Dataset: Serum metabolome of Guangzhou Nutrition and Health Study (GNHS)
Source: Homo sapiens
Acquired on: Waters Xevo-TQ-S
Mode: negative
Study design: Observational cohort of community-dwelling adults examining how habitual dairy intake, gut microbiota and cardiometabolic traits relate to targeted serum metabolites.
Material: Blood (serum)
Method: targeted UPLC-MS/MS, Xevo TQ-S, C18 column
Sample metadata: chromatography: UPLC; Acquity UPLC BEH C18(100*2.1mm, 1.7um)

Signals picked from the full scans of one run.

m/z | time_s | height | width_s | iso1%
300.000 | 112 | 4.2e4 | 3 | -
179.900 | 113 | 2.8e4 | 3 | -
263.000 | 114 | 1.2e5 | 5 | -
476.100 | 117 | 9.2e3 | 1 | -
270.000 | 121 | 2.1e5 | 5 | -
300.000 | 122 | 2.7e4 | 3 | -
209.900 | 123 | 1.5e4 | 3 | -
251.000 | 123 | 8.3e3 | 3 | -
179.900 | 126 | 3.6e4 | 4 | -
209.900 | 127 | 6.9e3 | 2 | -
270.000 | 127 | 1.9e5 | 5 | -
263.000 | 128 | 6.2e3 | 1 | -
209.900 | 130 | 8.8e3 | 2 | -
307.900 | 130 | 8.7e3 | 2 | -
263.000 | 131 | 6.6e3 | 2 | -
300.000 | 131 | 2.2e4 | 1 | -
307.900 | 133 | 7.1e3 | 2 | -
443.100 | 133 | 1.2e5 | 3 | -
300.000 | 133 | 1.4e4 | 1 | -
263.000 | 134 | 5.1e3 | 1 | -
237.000 | 135 | 4.0e4 | 2 | -
251.000 | 136 | 5.4e4 | 3 | -
443.100 | 138 | 2.3e4 | 1 | -
209.900 | 139 | 2.1e4 | 1 | -
270.000 | 139 | 9.0e3 | 1 | -
239.900 | 139 | 5.3e5 | 5 | -
307.900 | 140 | 4.2e3 | 1 | -
300.000 | 141 | 3.1e4 | 2 | -
179.900 | 142 | 4.9e4 | 3 | -
307.900 | 145 | 1.9e4 | 4 | -
300.000 | 146 | 2.1e4 | 2 | -
251.000 | 147 | 1.4e4 | 2 | -
239.900 | 148 | 2.2e3 | 1 | -
300.000 | 149 | 6.5e3 | 2 | -
237.000 | 149 | 2.7e5 | 5 | -
263.000 | 150 | 1.2e3 | 4 | -
300.000 | 153 | 1.8e4 | 2 | -
239.900 | 155 | 2.1e3 | 1 | -
300.000 | 157 | 2.0e4 | 1 | -
237.000 | 158 | 3.5e3 | 1 | -
